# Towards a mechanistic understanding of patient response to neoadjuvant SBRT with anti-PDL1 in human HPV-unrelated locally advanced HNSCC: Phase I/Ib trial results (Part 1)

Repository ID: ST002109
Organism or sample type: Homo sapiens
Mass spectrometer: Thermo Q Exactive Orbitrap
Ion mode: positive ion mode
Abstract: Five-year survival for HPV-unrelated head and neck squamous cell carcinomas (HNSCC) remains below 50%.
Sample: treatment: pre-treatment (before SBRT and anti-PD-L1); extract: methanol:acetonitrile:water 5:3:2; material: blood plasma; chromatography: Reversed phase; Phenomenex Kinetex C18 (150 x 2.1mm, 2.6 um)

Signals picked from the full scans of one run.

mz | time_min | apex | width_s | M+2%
165.055 | 0.85 | 8.3e5 | 7 | -
193.034 | 0.85 | 4.1e5 | 3 | -
113.071 | 0.85 | 3.5e5 | 68 | -
129.018 | 0.85 | 3.1e5 | 3 | -
389.111 | 0.92 | 3.2e5 | 67 | -
279.159 | 0.92 | 3.0e5 | 67 | -
145.049 | 0.93 | 6.6e5 | 64 | -
153.066 | 1.01 | 6.9e5 | 13 | -
90.526 | 1.06 | 7.7e5 | 51 | -
99.532 | 1.07 | 4.1e5 | 50 | -
158.003 | 1.07 | 3.7e5 | 43 | -
104.107 | 1.17 | 1.8e6 | 16 | -
102.034 | 1.17 | 1.4e6 | 32 | -
151.035 | 1.17 | 3.1e5 | 41 | -
120.081 | 1.19 | 2.1e6 | 22 | -
125.986 | 1.19 | 4.9e5 | 43 | -
143.997 | 1.19 | 3.3e5 | 45 | -
143.040 | 1.19 | 3.2e5 | 41 | -
166.086 | 1.20 | 4.3e6 | 20 | -
167.013 | 1.20 | 7.2e5 | 35 | -
158.961 | 1.31 | 3.9e5 | 36 | -
149.023 | 1.49 | 3.3e5 | 67 | -
223.063 | 1.50 | 1.1e6 | 67 | -
199.069 | 1.50 | 9.6e5 | 16 | -
297.082 | 1.50 | 4.7e5 | 67 | -
288.004 | 1.50 | 4.3e5 | 17 | -
257.074 | 1.50 | 3.5e5 | 11 | -
177.087 | 1.57 | 2.3e7 | 20 | 1
104.107 | 1.57 | 1.6e6 | 6 | -
176.055 | 1.57 | 2.9e5 | 20 | -
102.055 | 1.60 | 1.1e6 | 22 | -
205.082 | 1.65 | 1.7e6 | 15 | -
134.045 | 1.65 | 5.0e5 | 19 | -
88.040 | 1.65 | 2.9e5 | 23 | -
346.009 | 1.67 | 3.0e6 | 20 | 2
331.053 | 1.67 | 4.4e5 | 13 | -
235.092 | 1.70 | 1.5e7 | 14 | -
187.071 | 1.70 | 6.8e6 | 11 | -
159.076 | 1.70 | 2.2e6 | 12 | -
189.087 | 1.70 | 1.4e6 | 9 | -
371.019 | 1.70 | 7.2e5 | 9 | -
131.082 | 1.70 | 5.1e5 | 17 | -
638.099 | 1.70 | 4.6e5 | 9 | -
118.050 | 1.70 | 4.4e5 | 16 | -
195.123 | 1.70 | 5.8e5 | 7 | -
185.128 | 1.72 | 1.2e6 | 2 | -
420.201 | 1.72 | 9.6e5 | 1 | -
434.217 | 1.72 | 3.6e6 | 1 | -
239.149 | 1.72 | 5.6e5 | 2 | -
219.043 | 1.72 | 5.4e5 | 2 | -
217.082 | 1.72 | 3.3e5 | 14 | -
144.081 | 1.72 | 3.0e5 | 2 | -
205.097 | 1.73 | 2.5e7 | 2 | 1
188.070 | 1.73 | 2.3e7 | 2 | -
378.139 | 1.73 | 2.6e6 | 2 | -
185.081 | 1.73 | 2.4e6 | 2 | -
361.112 | 1.73 | 1.1e6 | 2 | -
261.144 | 1.73 | 8.6e5 | 1 | -
149.060 | 1.73 | 8.5e5 | 2 | -
146.060 | 1.73 | 6.5e5 | 2 | -
159.092 | 1.73 | 5.4e5 | 2 | -
383.094 | 1.73 | 5.3e5 | 1 | -
137.060 | 1.73 | 4.4e5 | 1 | -
343.102 | 1.73 | 3.9e5 | 2 | -
132.081 | 1.73 | 3.8e5 | 2 | -
118.065 | 1.73 | 3.0e5 | 2 | -
119.082 | 1.73 | 1.4e6 | 15 | -
300.201 | 1.73 | 6.2e5 | 2 | -
212.091 | 1.73 | 3.9e5 | 2 | -
463.130 | 1.73 | 3.8e5 | 67 | -
283.175 | 1.73 | 3.4e5 | 2 | -
215.091 | 1.73 | 2.9e5 | 2 | -
314.180 | 1.74 | 3.0e5 | 1 | -
295.128 | 1.74 | 3.0e5 | 1 | -
344.227 | 1.74 | 1.3e6 | 2 | -
554.175 | 1.74 | 5.2e5 | 58 | 30
229.070 | 1.74 | 2.9e5 | 2 | -
315.079 | 1.75 | 8.5e6 | 12 | 2
246.170 | 1.75 | 1.1e6 | 1 | -
129.066 | 1.75 | 9.3e5 | 11 | -
113.060 | 1.75 | 7.2e5 | 68 | -
111.039 | 1.75 | 5.2e5 | 15 | -
358.207 | 1.75 | 4.8e5 | 1 | -
628.194 | 1.75 | 4.2e5 | 58 | -
317.056 | 1.75 | 3.2e5 | 12 | -
388.254 | 1.75 | 1.7e6 | 2 | -
247.092 | 1.75 | 5.6e5 | 10 | -
186.539 | 1.75 | 4.7e5 | 5 | -
227.175 | 1.75 | 4.3e5 | 2 | -
402.233 | 1.75 | 3.6e5 | 2 | -
151.096 | 1.75 | 3.2e5 | 64 | -
372.186 | 1.75 | 3.0e5 | 1 | -
293.097 | 1.76 | 1.3e8 | 15 | 2
160.060 | 1.76 | 3.1e6 | 13 | -
130.050 | 1.76 | 1.6e6 | 30 | 8
432.280 | 1.76 | 1.3e6 | 2 | -
132.066 | 1.76 | 1.3e6 | 10 | -
476.306 | 1.76 | 8.0e5 | 1 | -
114.092 | 1.76 | 5.5e5 | 4 | -
265.118 | 1.77 | 4.5e6 | 2 | -
392.154 | 1.77 | 7.8e5 | 2 | -
243.134 | 1.78 | 4.0e5 | 2 | -
829.820 | 1.78 | 3.3e5 | 1 | -
664.158 | 1.78 | 5.3e5 | 1 | -
737.618 | 1.78 | 5.3e5 | 2 | -
737.508 | 1.78 | 4.1e5 | 2 | -
663.858 | 1.78 | 3.6e5 | 1 | -
663.957 | 1.78 | 3.1e5 | 2 | -
737.952 | 1.78 | 2.9e5 | 2 | -
274.092 | 1.80 | 3.8e5 | 4 | -
138.055 | 1.81 | 8.3e5 | 3 | -
84.058 | 1.81 | 4.1e5 | 6 | -
286.201 | 1.83 | 1.7e6 | 3 | -
163.075 | 1.83 | 1.4e6 | 2 | -
498.108 | 1.83 | 4.4e5 | 3 | 74
111.039 | 1.83 | 4.2e5 | 5 | -
218.211 | 1.83 | 4.1e5 | 3 | -
213.142 | 1.83 | 3.8e5 | 3 | -
134.060 | 1.83 | 3.7e5 | 2 | -
240.180 | 1.83 | 3.6e5 | 2 | -
139.018 | 1.83 | 3.1e5 | 7 | -
199.096 | 1.83 | 2.1e6 | 2 | -
221.078 | 1.83 | 1.7e6 | 2 | -
125.060 | 1.83 | 1.3e6 | 2 | -
151.075 | 1.83 | 8.7e5 | 2 | -
258.185 | 1.84 | 5.0e5 | 3 | -
272.200 | 1.85 | 4.5e6 | 3 | -
310.201 | 1.85 | 2.4e6 | 3 | -
122.547 | 1.85 | 5.6e5 | 6 | -
288.217 | 1.86 | 2.2e6 | 3 | -
149.060 | 1.86 | 1.4e6 | 4 | -
129.066 | 1.86 | 6.8e5 | 7 | -
167.070 | 1.87 | 1.8e6 | 4 | -
235.057 | 1.87 | 1.7e6 | 3 | -
213.076 | 1.87 | 1.0e6 | 3 | -
230.102 | 1.87 | 1.0e6 | 3 | -
104.107 | 1.87 | 9.4e5 | 3 | -
523.359 | 1.87 | 7.3e5 | 6 | -
101.071 | 1.87 | 6.7e5 | 12 | -
554.175 | 1.87 | 5.1e5 | 7 | -
568.339 | 1.87 | 3.9e5 | 5 | -
628.194 | 1.87 | 3.4e5 | 9 | -
137.132 | 1.87 | 3.2e5 | 4 | -
312.216 | 1.87 | 2.9e5 | 2 | -
84.081 | 1.87 | 1.8e6 | 17 | -
118.087 | 1.87 | 1.6e6 | 7 | -
94.046 | 1.87 | 5.9e5 | 8 | -
102.067 | 1.87 | 3.5e5 | 14 | -
522.355 | 1.89 | 2.5e6 | 7 | -
213.196 | 1.89 | 1.1e6 | 3 | -
114.074 | 1.89 | 1.0e6 | 7 | -
246.243 | 1.89 | 5.6e5 | 3 | -
163.133 | 1.89 | 4.4e5 | 3 | -
176.071 | 1.89 | 3.2e5 | 2 | -
314.232 | 1.90 | 1.2e6 | 3 | -
275.038 | 1.90 | 2.4e6 | 3 | 58
424.160 | 1.91 | 4.1e5 | 3 | -
83.061 | 1.92 | 1.1e8 | 12 | -
74.097 | 1.92 | 4.1e6 | 10 | -
97.077 | 1.92 | 1.3e6 | 10 | -
306.081 | 1.92 | 1.0e6 | 2 | 56
102.128 | 1.92 | 5.6e5 | 10 | -
496.339 | 1.92 | 3.0e7 | 9 | 5
760.583 | 1.92 | 7.9e6 | 11 | 12
524.371 | 1.92 | 4.4e6 | 8 | 5
758.568 | 1.92 | 4.4e6 | 11 | -
520.339 | 1.92 | 4.1e6 | 5 | -
786.599 | 1.92 | 3.9e6 | 11 | -
782.568 | 1.92 | 3.3e6 | 11 | -
316.248 | 1.92 | 2.8e6 | 3 | -
703.574 | 1.92 | 2.5e6 | 7 | 12
494.324 | 1.92 | 1.6e6 | 4 | -
184.073 | 1.92 | 1.4e6 | 7 | -
734.568 | 1.92 | 1.1e6 | 11 | -
701.558 | 1.92 | 9.0e5 | 7 | -
774.599 | 1.92 | 8.7e5 | 10 | 13
84.058 | 1.92 | 8.7e5 | 11 | -
518.322 | 1.92 | 7.4e5 | 11 | -
186.131 | 1.92 | 7.0e5 | 4 | -
748.584 | 1.92 | 6.9e5 | 11 | 13
183.078 | 1.92 | 6.6e5 | 2 | -
675.543 | 1.92 | 5.0e5 | 10 | 14
363.216 | 1.92 | 3.0e5 | 2 | -
808.583 | 1.95 | 6.8e5 | 11 | -
735.572 | 1.95 | 4.9e5 | 11 | -
171.149 | 1.95 | 3.7e5 | 4 | -
780.552 | 1.95 | 3.7e5 | 11 | -
756.552 | 1.95 | 3.2e5 | 10 | -
226.180 | 1.95 | 3.7e5 | 3 | -
244.190 | 1.95 | 3.4e5 | 3 | -
544.339 | 1.97 | 2.5e6 | 7 | -
542.323 | 1.97 | 6.6e5 | 4 | -
788.608 | 1.97 | 6.3e5 | 10 | -
807.571 | 1.97 | 4.0e5 | 10 | -
480.344 | 1.97 | 3.3e5 | 9 | -
241.227 | 1.99 | 9.5e5 | 4 | -
274.274 | 1.99 | 9.3e5 | 3 | -
806.568 | 1.99 | 8.1e5 | 10 | -
785.587 | 1.99 | 4.5e5 | 10 | -
342.263 | 1.99 | 3.3e5 | 3 | -
239.118 | 1.99 | 3.3e5 | 4 | -
223.096 | 1.99 | 3.0e5 | 3 | -
104.107 | 1.99 | 5.0e5 | 4 | -
546.355 | 2.01 | 6.8e5 | 7 | -
144.982 | 2.02 | 5.0e5 | 9 | -
228.196 | 2.05 | 1.1e6 | 2 | -
231.101 | 2.05 | 7.6e5 | 2 | 5
185.096 | 2.05 | 6.0e5 | 2 | -
84.058 | 2.05 | 5.6e5 | 1 | -
76.040 | 2.05 | 3.5e5 | 1 | -
370.295 | 2.05 | 3.0e5 | 1 | -
158.154 | 2.09 | 3.9e5 | 3 | -
415.211 | 2.15 | 3.6e5 | 5 | -
100.040 | 2.40 | 1.2e6 | 35 | -
117.066 | 2.43 | 6.5e5 | 65 | -
338.341 | 2.60 | 1.2e6 | 4 | 3
104.107 | 2.90 | 3.3e5 | 2 | -
140.082 | 3.02 | 9.4e6 | 88 | -
104.107 | 3.18 | 3.8e5 | 2 | -
104.107 | 3.28 | 3.1e5 | 2 | -
104.107 | 3.34 | 4.2e5 | 2 | -
760.584 | 3.34 | 3.8e5 | 3 | 13
84.045 | 3.38 | 3.0e5 | 3 | -
135.079 | 3.39 | 3.1e5 | 39 | -
85.077 | 3.46 | 2.2e6 | 18 | -
98.072 | 3.46 | 1.3e6 | 26 | 6
97.077 | 3.46 | 8.8e5 | 26 | -
87.092 | 3.46 | 4.4e5 | 17 | -
84.045 | 3.46 | 3.1e5 | 6 | -
163.098 | 3.47 | 2.5e6 | 26 | -
122.071 | 3.47 | 1.9e6 | 33 | -
76.040 | 3.47 | 1.7e6 | 21 | -
124.051 | 3.47 | 1.0e6 | 33 | -
95.061 | 3.47 | 9.8e5 | 26 | -
138.066 | 3.47 | 8.8e5 | 38 | -
110.072 | 3.47 | 7.8e5 | 31 | -
74.061 | 3.47 | 7.7e5 | 26 | -
161.082 | 3.47 | 5.9e5 | 27 | -
75.056 | 3.47 | 5.6e5 | 89 | -
126.103 | 3.47 | 4.8e5 | 25 | -
120.056 | 3.47 | 4.4e5 | 26 | -
115.050 | 3.47 | 3.9e5 | 15 | -
166.097 | 3.47 | 3.5e5 | 39 | -
108.056 | 3.47 | 3.5e5 | 27 | -
109.076 | 3.47 | 3.0e5 | 26 | -
125.071 | 3.47 | 2.9e5 | 32 | -
100.051 | 3.47 | 2.9e5 | 23 | -
81.045 | 3.50 | 6.8e6 | 25 | -
113.071 | 3.50 | 4.1e6 | 26 | -
99.056 | 3.50 | 4.0e6 | 23 | -
179.093 | 3.50 | 2.7e6 | 33 | -
71.061 | 3.50 | 1.7e6 | 45 | -
137.082 | 3.50 | 5.8e5 | 39 | -
72.045 | 3.50 | 5.8e5 | 26 | -
96.056 | 3.50 | 5.4e5 | 23 | -
121.064 | 3.50 | 4.7e5 | 29 | -
152.082 | 3.50 | 4.5e5 | 38 | -
371.101 | 3.50 | 4.3e5 | 31 | -
223.063 | 3.50 | 3.0e5 | 50 | -
84.064 | 3.51 | 1.3e6 | 50 | -
336.326 | 3.52 | 1.1e6 | 3 | 3
111.092 | 3.60 | 5.2e5 | 25 | -
112.087 | 3.60 | 4.3e5 | 25 | -
83.061 | 3.64 | 2.6e7 | 36 | -
100.064 | 3.64 | 5.9e6 | 24 | -
124.087 | 3.64 | 5.9e6 | 29 | -
85.040 | 3.64 | 5.7e6 | 24 | -
72.069 | 3.64 | 3.0e6 | 24 | -
101.071 | 3.64 | 2.4e6 | 36 | -
84.081 | 3.64 | 1.3e6 | 32 | -
68.050 | 3.64 | 6.4e5 | 28 | -
84.045 | 3.64 | 3.0e5 | 14 | -
148.087 | 3.64 | 2.9e5 | 24 | -
136.087 | 3.65 | 6.7e5 | 26 | -
115.050 | 3.65 | 3.4e5 | 8 | -
69.046 | 3.65 | 3.3e5 | 28 | -
125.090 | 3.66 | 3.8e5 | 28 | -
90.977 | 3.78 | 4.1e5 | 2 | -
94.046 | 3.79 | 5.8e6 | 3 | -
144.982 | 3.79 | 5.0e6 | 1 | 44
167.013 | 3.79 | 2.6e6 | 2 | -
74.097 | 3.79 | 1.9e6 | 1 | -
114.559 | 3.79 | 8.8e5 | 2 | -
95.044 | 3.79 | 8.5e5 | 2 | -
151.035 | 3.79 | 6.5e5 | 2 | -
94.546 | 3.79 | 6.5e5 | 3 | -
105.043 | 3.79 | 5.2e5 | 3 | -
73.533 | 3.79 | 5.2e5 | 3 | -
122.547 | 3.79 | 1.1e7 | 3 | -
111.039 | 3.79 | 2.7e6 | 11 | -
81.521 | 3.79 | 2.3e6 | 6 | -
123.049 | 3.79 | 1.2e6 | 3 | -
208.039 | 3.79 | 5.2e5 | 2 | -
808.583 | 3.79 | 3.7e5 | 5 | 22
104.031 | 3.79 | 3.6e5 | 4 | -
102.034 | 3.80 | 1.6e7 | 3 | -
760.584 | 3.80 | 3.9e6 | 5 | 12
223.988 | 3.80 | 3.3e6 | 3 | 2
786.599 | 3.80 | 2.0e6 | 5 | 17
758.568 | 3.80 | 2.0e6 | 4 | -
782.568 | 3.80 | 1.9e6 | 4 | 29
139.018 | 3.80 | 1.9e6 | 9 | -
102.536 | 3.80 | 1.4e6 | 3 | -
123.041 | 3.80 | 1.0e6 | 3 | 15
279.647 | 3.80 | 9.3e5 | 3 | -
164.067 | 3.80 | 7.8e5 | 3 | 13
734.568 | 3.80 | 6.2e5 | 4 | 9
118.050 | 3.80 | 6.1e5 | 2 | -
147.076 | 3.80 | 6.1e5 | 2 | -
178.991 | 3.80 | 5.3e5 | 11 | -
140.951 | 3.80 | 4.9e5 | 6 | -
97.992 | 3.80 | 4.8e5 | 13 | -
478.292 | 3.80 | 4.8e5 | 2 | -
774.599 | 3.80 | 4.7e5 | 5 | 12
806.568 | 3.80 | 4.1e5 | 5 | -
94.547 | 3.80 | 4.1e5 | 3 | -
748.584 | 3.80 | 3.8e5 | 5 | 12
399.769 | 3.80 | 3.8e5 | 2 | -
180.044 | 3.80 | 3.1e5 | 9 | -
119.082 | 3.81 | 1.5e6 | 10 | -
130.522 | 3.81 | 1.1e6 | 8 | -
701.558 | 3.81 | 4.3e5 | 5 | -
138.055 | 3.81 | 3.7e5 | 2 | -
184.073 | 3.82 | 1.0e6 | 4 | -
703.574 | 3.82 | 9.0e5 | 5 | 12
108.023 | 3.82 | 8.7e5 | 8 | -
544.339 | 3.82 | 3.9e5 | 5 | -
343.285 | 3.82 | 3.3e5 | 5 | -
520.339 | 3.82 | 6.4e6 | 5 | -
468.308 | 3.82 | 7.0e5 | 4 | -
83.061 | 3.85 | 7.8e7 | 17 | -
84.081 | 3.85 | 2.6e6 | 13 | -
97.077 | 3.85 | 7.4e5 | 13 | -
84.058 | 3.85 | 6.9e5 | 17 | -
112.018 | 3.85 | 5.1e5 | 8 | -
131.534 | 3.85 | 5.0e5 | 7 | -
546.355 | 3.85 | 3.5e5 | 7 | -
522.355 | 3.85 | 5.1e6 | 6 | -
167.998 | 3.85 | 1.6e6 | 15 | -
496.339 | 3.85 | 1.5e6 | 9 | -
524.372 | 3.85 | 9.6e5 | 7 | -
194.525 | 3.85 | 5.4e5 | 7 | -
378.041 | 3.85 | 4.1e5 | 8 | -
149.988 | 3.86 | 5.5e5 | 11 | -
205.082 | 3.87 | 1.3e6 | 18 | -
195.993 | 3.87 | 1.2e6 | 16 | -
111.021 | 3.87 | 1.1e6 | 8 | -
174.012 | 3.87 | 6.1e5 | 11 | -
165.983 | 3.87 | 4.5e5 | 14 | -
337.014 | 3.87 | 3.2e5 | 9 | -
116.524 | 3.87 | 3.0e5 | 9 | -
74.097 | 3.87 | 2.1e6 | 7 | -
110.020 | 3.87 | 1.2e6 | 8 | -
512.334 | 3.89 | 1.2e6 | 3 | 4
371.019 | 3.89 | 7.1e5 | 8 | -
369.351 | 3.89 | 4.8e5 | 6 | -
181.528 | 3.91 | 3.2e5 | 4 | -
102.055 | 3.91 | 1.3e6 | 10 | -
177.087 | 3.92 | 2.1e7 | 18 | -
317.056 | 3.92 | 1.8e6 | 11 | -
129.066 | 3.92 | 7.1e5 | 13 | -
343.017 | 3.92 | 3.0e5 | 13 | -
178.090 | 3.94 | 1.3e6 | 18 | -
76.040 | 3.94 | 8.7e5 | 12 | -
159.076 | 3.95 | 1.4e6 | 16 | -
187.071 | 3.96 | 4.7e6 | 15 | -
342.014 | 3.96 | 1.8e6 | 13 | -
84.045 | 3.96 | 6.5e5 | 13 | -
109.522 | 3.99 | 1.8e6 | 10 | -
102.055 | 3.99 | 1.1e6 | 2 | -
88.040 | 3.99 | 3.0e5 | 9 | -
158.037 | 3.99 | 3.0e5 | 24 | -
186.539 | 3.99 | 1.7e6 | 15 | -
153.993 | 3.99 | 8.5e5 | 10 | -
139.018 | 3.99 | 7.9e5 | 8 | -
194.027 | 3.99 | 3.9e5 | 8 | -
126.972 | 3.99 | 3.9e5 | 18 | -
173.514 | 3.99 | 3.9e5 | 6 | -
181.988 | 3.99 | 2.9e5 | 9 | -
217.082 | 4.02 | 4.0e5 | 20 | -
113.060 | 4.02 | 3.7e5 | 9 | -
195.525 | 4.03 | 3.5e5 | 8 | -
102.055 | 4.03 | 9.3e5 | 2 | -
329.030 | 4.03 | 5.3e5 | 9 | -
143.081 | 4.03 | 3.3e5 | 6 | -
293.097 | 4.06 | 2.2e8 | 19 | 2
235.092 | 4.06 | 1.8e7 | 22 | -
160.060 | 4.06 | 5.7e6 | 17 | -
132.065 | 4.06 | 2.1e6 | 17 | -
349.017 | 4.06 | 1.5e6 | 15 | -
102.055 | 4.06 | 9.7e5 | 9 | -
175.012 | 4.06 | 9.4e5 | 10 | -
134.045 | 4.06 | 5.6e5 | 20 | -
74.061 | 4.06 | 5.0e5 | 16 | -
131.082 | 4.06 | 4.7e5 | 29 | -
522.088 | 4.06 | 4.2e5 | 15 | -
176.010 | 4.06 | 3.7e5 | 10 | -
114.055 | 4.06 | 3.5e5 | 32 | -
288.004 | 4.06 | 3.1e5 | 9 | -
88.040 | 4.06 | 2.9e5 | 6 | -
